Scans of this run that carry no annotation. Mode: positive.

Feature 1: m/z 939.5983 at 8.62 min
strong (>30%): 939.5970
weak (<5%): 226.9517 937.5634 661.4221 158.9659 184.0744 149.0270 937.6255 394.8988 172.9543 219.1740 362.9122 150.0281 430.9208 693.1708 200.9525 528.2905 472.8867 621.1224 937.3068 336.9254

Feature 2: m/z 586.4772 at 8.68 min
strong (>30%): 568.4717 346.2375 569.4774 328.2272
medium (5-30%): 328.1993 372.2457 347.2390 304.2324 570.4749 329.2350 241.1975 550.4614 200.9485 184.8860 227.1813 135.0024 226.9615 344.2291 246.1337 286.2175 566.4398 348.2446

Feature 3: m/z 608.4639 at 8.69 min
strong (>30%): 200.9514 608.4669
medium (5-30%): 135.0019 336.9282 158.9681 270.9768 283.2649 301.1393 201.9562 218.9100 226.9517 606.4744 336.8969

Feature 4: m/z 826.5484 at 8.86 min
strong (>30%): 184.0722
medium (5-30%): 226.9483 146.9827 216.9246 420.8769 158.9690 643.4321 641.5319 200.9505 641.4928 185.0712 489.0832 294.9368 644.4738 824.5737 413.2662 767.4496 437.1954 621.4964 420.8239 186.0746 642.5115

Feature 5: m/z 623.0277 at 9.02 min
strong (>30%): 623.0330 539.9998 558.0209 475.9932 216.9226 477.9928 455.9813 226.9501
medium (5-30%): 393.9778 415.9658 200.9540 331.9546 457.9843 413.9766 158.9639 291.9319 351.9377 289.9360 218.9216 351.9689 413.9269 391.9786

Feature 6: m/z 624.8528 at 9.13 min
strong (>30%): 622.0302
medium (5-30%): 623.0264 540.0031 226.9461 477.9906 200.9520 216.9203 413.9734 558.0000
weak (<5%): 218.9205 393.9782 351.9518 541.0027 158.9624 475.9861 455.9829 478.9745 621.9008 539.9420 457.9924 393.9389 269.9463

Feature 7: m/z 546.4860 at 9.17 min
strong (>30%): 546.4781
medium (5-30%): 271.2474 270.2439 270.1908 543.4867 158.9647 216.9213 184.8891 135.0002 226.9458 362.8465 301.0917 101.0801 264.2722

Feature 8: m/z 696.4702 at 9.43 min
strong (>30%): 560.4957 561.5007
medium (5-30%): 226.9525 216.9249 200.9552 562.5094 158.9618 218.9166 560.3593
weak (<5%): 352.9009 302.1453 561.4200 294.9372 422.8610 561.3707 162.0443 421.8827 295.9484 243.9476 341.2406 693.6093 360.3240

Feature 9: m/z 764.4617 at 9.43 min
strong (>30%): 226.9515 158.9638 216.9201
medium (5-30%): 200.9494 218.9131 560.5150 354.8976 362.9201 560.4683 561.5060 394.8812 135.0093 286.9622 185.7840 624.5314 160.0233 289.0101 352.8968 395.1495 623.5062 634.8993 760.6008

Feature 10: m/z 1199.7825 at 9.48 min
strong (>30%): 1199.7755
medium (5-30%): 1197.7703
weak (<5%): 1197.8293 1197.7100 1195.9208 150.9948 148.9443 675.2936

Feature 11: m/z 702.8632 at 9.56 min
strong (>30%): 226.9514
medium (5-30%): 158.9639 645.3593 646.3730 362.9083 294.9380 200.9486 227.9560 227.9308 362.9394
weak (<5%): 646.2609 647.3698 430.8933 149.1012 298.9022 216.9157 311.2952 167.0558 645.2770 134.9922 633.4609 162.9995

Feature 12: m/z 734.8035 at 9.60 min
strong (>30%): 226.9499
medium (5-30%): 270.9775 200.9549 732.0548 158.9633 362.9291 326.9016 392.8873 430.9158 216.9207 733.0545 135.0083 394.8455 394.8838 336.9257 270.9404 362.9032 218.9129 462.8764 227.9592 461.8706 160.0407

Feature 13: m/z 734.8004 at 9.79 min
strong (>30%): 226.9464
medium (5-30%): 200.9497 294.9417 270.9761 216.9249 394.8839 362.9152 336.9061 352.8876 396.9214 665.5013 226.8890 464.8998 430.9120 271.9810 158.9586 349.2569 732.5645 398.0580 227.9492 326.8874 498.9089

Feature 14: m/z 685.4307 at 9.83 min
strong (>30%): 685.4307

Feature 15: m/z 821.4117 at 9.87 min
strong (>30%): 685.4402 686.4376
medium (5-30%): 226.9516 685.3277 687.4387 184.0726 819.2383 158.9686 818.2719 686.3228 270.9730 641.5270 242.8869
weak (<5%): 362.9248 685.2657 218.9221 726.4824 412.8409 294.9380 685.1863 149.0094 158.0914

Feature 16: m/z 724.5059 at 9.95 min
strong (>30%): 685.4333 686.4402
medium (5-30%): 588.5305 589.5316 687.4489
weak (<5%): 226.9517 685.2275 588.4414 200.9515

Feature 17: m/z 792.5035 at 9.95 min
strong (>30%): 226.9516 158.9630
medium (5-30%): 588.5465 216.9153 200.9522 294.9327 270.9567 187.0365 362.9258 588.4637 589.5224 286.0386 789.2166 216.9473 400.9154 184.0636 162.0586 227.9565 122.9543 283.2374 590.5872 533.8871

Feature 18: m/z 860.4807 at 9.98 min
strong (>30%): 226.9519
medium (5-30%): 198.1261 158.9663 200.9500 294.9432 216.9176 430.8884 270.9741 244.9790 420.8550 227.9462 588.5387 472.9070 394.8822 589.5239 328.8897
weak (<5%): 352.8786 588.4188 158.9377 294.8936 330.0838 385.8626

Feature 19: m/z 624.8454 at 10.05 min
strong (>30%): 622.0308 226.9518 216.9218
medium (5-30%): 540.0085 158.9574 158.9701 623.0493 218.9241 623.0126 200.9515 264.2652 477.9948 621.9166 476.0002 218.9033 311.2890 243.9408 218.9901 120.9749 340.3408
weak (<5%): 353.9430 455.9614

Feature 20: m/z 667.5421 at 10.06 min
strong (>30%): 667.5514 226.9466 200.9501 311.2940
medium (5-30%): 158.9642 135.0034 270.9721 294.9370 176.0624 311.2602 336.9292 216.9222 174.9571 665.5325 190.9302 268.9622 312.2407 258.9840 623.0415 256.9206 380.9452 240.0358

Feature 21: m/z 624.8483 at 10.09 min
strong (>30%): 622.0367 226.9534 216.9243 540.0105
medium (5-30%): 623.0502 158.9657 558.0182 200.9511 621.9349 455.9984 218.9146 264.2719 135.0020 477.9980 413.9771 352.9673 352.8869 478.9608 294.9308 311.2804 541.0097
weak (<5%): 331.9526

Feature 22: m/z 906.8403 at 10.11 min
strong (>30%): 226.9529 362.9257 430.9216
medium (5-30%): 294.9411 158.9602 498.9077 270.9790 430.8510 243.9403 566.9024 216.9277
weak (<5%): 394.8900 190.9065 420.8860 310.9933 200.9583 298.0227 631.8805 235.1739 363.9160 355.0794 439.2277

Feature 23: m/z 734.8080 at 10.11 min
strong (>30%): 226.9537
medium (5-30%): 270.9807 200.9546 362.9154 430.9186 158.9569 731.5939 666.5853 406.9493 227.9587 226.8884 691.5344 195.0047 466.2318 134.9985 254.0774 463.9874
weak (<5%): 732.5453 274.9258 326.8537 394.8793 256.9584

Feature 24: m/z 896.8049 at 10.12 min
strong (>30%): 226.9536 216.9225
medium (5-30%): 352.8975 430.9203 420.8802 336.9042 362.9240 294.9418 284.9850 158.9646 422.8818 158.9462 218.9189 488.8580 284.9124 422.9587 227.9601 354.9087 406.9454 134.9943 420.8211 227.9405

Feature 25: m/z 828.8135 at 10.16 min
strong (>30%): 226.9529 216.9193 352.8958
medium (5-30%): 200.9545 158.9658 420.8745 362.9216 218.9113 437.1789 184.0696 336.9189 301.1315 243.9467 135.0036 146.9876 422.8774 430.9164 553.4497 354.8583 354.9896 284.9172 488.8705

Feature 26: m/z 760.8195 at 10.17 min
strong (>30%): 226.9510 216.9220
medium (5-30%): 158.9647 352.8956 200.9520 362.9286 757.6354 420.8900 218.9179 158.9308 294.9356 176.0649 758.6160 227.9223
weak (<5%): 758.6588 227.9496 757.5327 270.9535 420.8587 217.9235 284.9129 354.8882

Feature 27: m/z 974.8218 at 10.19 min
strong (>30%): 226.9488 430.9095 362.9276
medium (5-30%): 158.9641 498.9201 227.9488 294.9356 226.9191 363.9259 159.9702 362.8028
weak (<5%): 200.9519 566.8867 301.1371 394.8770 270.9966 352.8958 634.7994 431.8977 432.9171 430.7891 362.9960

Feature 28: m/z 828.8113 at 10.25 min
strong (>30%): 226.9531 216.9256
medium (5-30%): 352.8999 420.8806 362.9234 158.9636 218.9193 200.9493 354.8894 184.0726 437.2014 294.9297 158.9498 430.9116 472.9140 336.9368 228.9571 317.2263 336.9145 241.0706 284.9916 284.9035

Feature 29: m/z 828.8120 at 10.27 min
strong (>30%): 226.9513 216.9195
medium (5-30%): 352.8993 362.9258 218.9260 362.9021 420.8867 158.9629 200.9572 184.0734 270.9628 200.9314 284.9794 430.9163 354.8940 430.8379 228.9571 437.1876 284.9119 301.1353 294.9257 244.9790

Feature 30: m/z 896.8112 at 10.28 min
strong (>30%): 226.9492
medium (5-30%): 352.9063 216.9181 420.8817 362.9260 430.8929 488.8721 158.9649 134.9968 285.0004 354.8948 270.9717 336.9242 200.9559 488.8362 227.9474 286.9081 557.8604 218.8982 765.4990 413.2393 420.7598

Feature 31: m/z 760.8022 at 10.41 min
strong (>30%): 226.9528 352.8913
medium (5-30%): 216.9260 362.9251 420.8869 184.0732 354.8938 430.8914 218.9235 336.9233 294.9390 216.9022 270.9782 422.8800 158.9651 488.8719 227.9538 135.0023 693.5545 200.9584 719.6249 164.0129

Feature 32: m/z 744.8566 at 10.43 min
strong (>30%): 200.9526 270.9778 226.9512
medium (5-30%): 336.9311 135.0034 158.9592 617.5241 175.0294 404.9178 184.0624 344.8761 404.8746 268.9246 290.9239 294.9353
weak (<5%): 278.1551 202.9879

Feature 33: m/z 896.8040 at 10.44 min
strong (>30%): 226.9522 216.9194
medium (5-30%): 158.9644 420.8891 352.8942 354.9007 336.9273 200.9533 135.0018 556.8764 362.9259 270.9760 430.9084 294.9282 421.9024 286.8932 488.8578 218.9275 297.0105 228.9363 218.9027 423.8945

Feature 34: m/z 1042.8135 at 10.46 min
strong (>30%): 226.9519 362.9261 430.9160
medium (5-30%): 498.8973 566.8732 158.9655 200.9532 634.8586 638.8728 216.9208 294.9354 566.8228 270.9807 227.9475 702.8027 363.9299 226.8898 352.8977 702.9102 277.9584 702.8466 361.3295

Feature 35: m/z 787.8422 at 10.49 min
strong (>30%): 226.9517
medium (5-30%): 200.9566 158.9612 310.9336 378.9163 134.9961 245.9830 244.9723 176.0603 430.9124 448.9429 243.9331 174.9330 184.0663 312.0207 311.0081 379.9156 312.9656 336.9329 255.0195 362.9026 314.9818

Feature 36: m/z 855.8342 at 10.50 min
strong (>30%): 226.9524 243.9420 362.9259
medium (5-30%): 158.9641 135.0030 352.8975 270.9729 227.9516 216.9259 294.9334 310.9319 244.9819 430.9177 446.9034 294.9068 311.0052 284.9108 378.8928 447.8792 244.9595 183.0128 107.9670

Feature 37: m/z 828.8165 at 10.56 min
strong (>30%): 226.9501
medium (5-30%): 216.9211 218.9201 362.9320 158.9644 200.9491 430.9125 270.9709 352.8982 422.8755 420.8777 354.8982 294.9359 362.8827 437.1935 284.8972 338.9633 336.9327 226.9040 134.9931 294.8996 404.9183

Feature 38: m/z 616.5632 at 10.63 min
strong (>30%): 616.5569
medium (5-30%): 236.2343 226.9490 158.9621 225.0800
weak (<5%): 254.2270 104.9958 413.2633

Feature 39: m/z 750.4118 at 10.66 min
strong (>30%): 709.3776 711.3799 710.3881
medium (5-30%): 712.3845 616.5630 226.9518 617.5653 413.2720 270.9818 135.0011 711.2711 158.9652
weak (<5%): 750.4223 713.3879 709.2343 693.3499 695.3541 200.9554 216.9256 709.1866 618.5739 711.2206

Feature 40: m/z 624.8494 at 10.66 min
strong (>30%): 622.0330 226.9508 623.0325 216.9203 158.9647
medium (5-30%): 200.9512 540.0080 477.9923 264.2686 352.8947 237.2488 282.2794 340.3499 236.2349 255.2418 218.9045 558.0131 217.9305 200.9181 621.8858 341.3454 393.9574

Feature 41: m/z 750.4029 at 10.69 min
strong (>30%): 709.3795 711.3795 710.3815
medium (5-30%): 616.5635 226.9476 712.3913 270.9786 711.2871 710.2980 158.9632 413.2589 135.0057 414.2631
weak (<5%): 617.5567 312.0135 227.9585 711.1993 216.9173 710.2168 709.1212 712.2906 200.9496

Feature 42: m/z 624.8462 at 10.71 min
strong (>30%): 622.0301 226.9510 216.9209
medium (5-30%): 158.9689 218.9205 623.0273 477.9933 200.9532 311.2933 455.9897 621.9078 204.9734 476.0030 298.0294 352.9021 540.0054 393.9710
weak (<5%): 224.2131 478.9913 351.9577 176.0644 263.2538

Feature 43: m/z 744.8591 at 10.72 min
strong (>30%): 200.9506 270.9799 226.9525
medium (5-30%): 336.9277 362.9276 404.9260 158.9602 135.0020 269.9962 269.0181 337.9335 176.0620 202.9599 216.9179 413.2596 292.9504 280.9992 406.9500 268.9188
weak (<5%): 271.9513 310.8822 355.0416

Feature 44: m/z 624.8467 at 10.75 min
strong (>30%): 622.0231 226.9532 216.9243
medium (5-30%): 539.9966 158.9655 623.0319 477.9821 393.9519 135.0045 218.9146 264.2752 621.8754 415.9780 311.2785 413.9864 159.9675 415.9613 455.9834 352.9539
weak (<5%): 200.9437 540.9954 475.9680

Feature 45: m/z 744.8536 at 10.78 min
strong (>30%): 200.9514 270.9781 226.9496 336.9275
medium (5-30%): 135.0009 216.9203 404.8607 268.9711 404.9101 153.0430 200.9150 294.9290 158.9595 406.9435 132.9771 162.0535
weak (<5%): 352.3104 242.9760 333.0487

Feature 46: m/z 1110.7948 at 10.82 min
strong (>30%): 226.9473 430.9055 362.9225
medium (5-30%): 566.8752 498.9091 566.9012 216.9154 634.8688 226.9049 200.9537 227.9473 702.8636 158.9475 838.8270 838.8654 294.9457 702.8002 499.9095 363.9347 634.8266 516.9137 634.9236

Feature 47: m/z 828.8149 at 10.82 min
strong (>30%): 226.9491 158.9653 216.9194
medium (5-30%): 200.9530 352.8925 135.0027 430.9117 218.9174 437.1759 270.9801 184.0699 352.8576 362.9276 420.8828 354.8922 227.9624 336.9197 353.8872 286.9577 404.8999 294.9142 149.0148

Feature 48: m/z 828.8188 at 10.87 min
strong (>30%): 226.9521 216.9214
medium (5-30%): 158.9655 270.9805 437.1970 420.8797 352.8967 200.9467 404.9054 437.1648 294.9391 284.8972 362.9165 422.8709 270.9349 134.9923 184.0779 488.8700 491.1268 642.5187 430.9187 284.9905

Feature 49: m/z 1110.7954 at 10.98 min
strong (>30%): 226.9516 430.9151 362.9225
medium (5-30%): 498.9046 634.8875 566.8902 294.9389 634.8466 702.8681 566.8346 200.9466 430.8545 432.8928 158.9730 270.9731 499.9113 158.9564 270.9943 297.9883 838.8484 603.1224 409.9687

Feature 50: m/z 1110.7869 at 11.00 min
strong (>30%): 430.9108 226.9500 362.9251 498.9031
medium (5-30%): 566.8713 158.9643 362.8823 634.8478 294.9302 430.8377 702.8550 336.9326 770.7813 838.8323 294.8607 770.8571 431.9137 499.9052 437.1769 362.8404 568.9110 348.9488

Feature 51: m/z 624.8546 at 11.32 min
strong (>30%): 622.0292 623.0242
medium (5-30%): 158.9633 226.9511 216.9215 200.9445 621.8851 455.9856 477.9904 264.2705 539.9939 135.0081 393.9731 148.9834 475.9938 202.9877 287.9519 216.9741 218.9228
weak (<5%): 354.9677 149.0207 622.9005

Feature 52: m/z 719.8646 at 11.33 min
strong (>30%): 226.9535
medium (5-30%): 158.9651 176.0672 226.9123 243.9389 312.0391 270.9741 245.9885 244.9707 175.0352 200.9502 227.9630 135.0051 362.9336 311.0201 321.2150 247.0188 310.9132 174.9426 311.9882

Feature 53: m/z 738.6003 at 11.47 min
strong (>30%): 670.6093 671.6130
medium (5-30%): 672.6085 226.9508 671.5084 158.9667
weak (<5%): 134.9958 197.9594

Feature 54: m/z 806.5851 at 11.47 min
strong (>30%): 670.6064 671.6145
medium (5-30%): 226.9534 413.2607 672.6040 362.9241 671.4532
weak (<5%): 158.9657 415.2768 270.9724 413.2198 301.1400 184.0670 158.9910 260.9503 243.9409 328.0807 671.3616 226.9107 603.1642 414.2630 627.5687

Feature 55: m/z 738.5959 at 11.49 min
strong (>30%): 670.6092 671.6101
medium (5-30%): 672.6149 226.9512 671.5001
weak (<5%): 270.9740

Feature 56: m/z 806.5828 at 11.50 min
strong (>30%): 670.6117 671.6089
medium (5-30%): 226.9528 672.6112 413.2623
weak (<5%): 414.2624 158.9641 184.0683 671.4310 670.4222

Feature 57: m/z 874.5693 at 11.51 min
strong (>30%): 226.9499 158.9654 670.6173
medium (5-30%): 671.6091 227.9528
weak (<5%): 294.9317 184.9781 362.8859 362.9292 135.0016 159.9649 200.9333 671.4966 672.5535 270.9725 213.1362 403.1917 101.0566 267.0058 464.8867 672.6184 327.2248

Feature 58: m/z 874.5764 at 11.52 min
strong (>30%): 226.9517 158.9623
medium (5-30%): 670.6021 362.9230 430.9011 671.5717 671.6309 243.9477
weak (<5%): 200.9674 159.9697 327.2284 673.5396 158.0060 396.8825 158.8994

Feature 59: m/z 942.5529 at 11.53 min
strong (>30%): 226.9501
medium (5-30%): 158.9637 670.6076 671.6074 294.9351
weak (<5%): 270.9854 362.9207 228.9571 227.9589

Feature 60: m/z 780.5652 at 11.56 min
strong (>30%): 644.5928 645.6036
medium (5-30%): 644.5033 645.5264 646.6130 184.0727 646.5462 158.9604 200.9433
weak (<5%): 437.1851 163.0555 158.9310 162.0538 226.9553 243.9339 644.3949 172.0174 777.4238 170.0338 240.9051

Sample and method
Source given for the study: animalia
Acquired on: maXis
Preparation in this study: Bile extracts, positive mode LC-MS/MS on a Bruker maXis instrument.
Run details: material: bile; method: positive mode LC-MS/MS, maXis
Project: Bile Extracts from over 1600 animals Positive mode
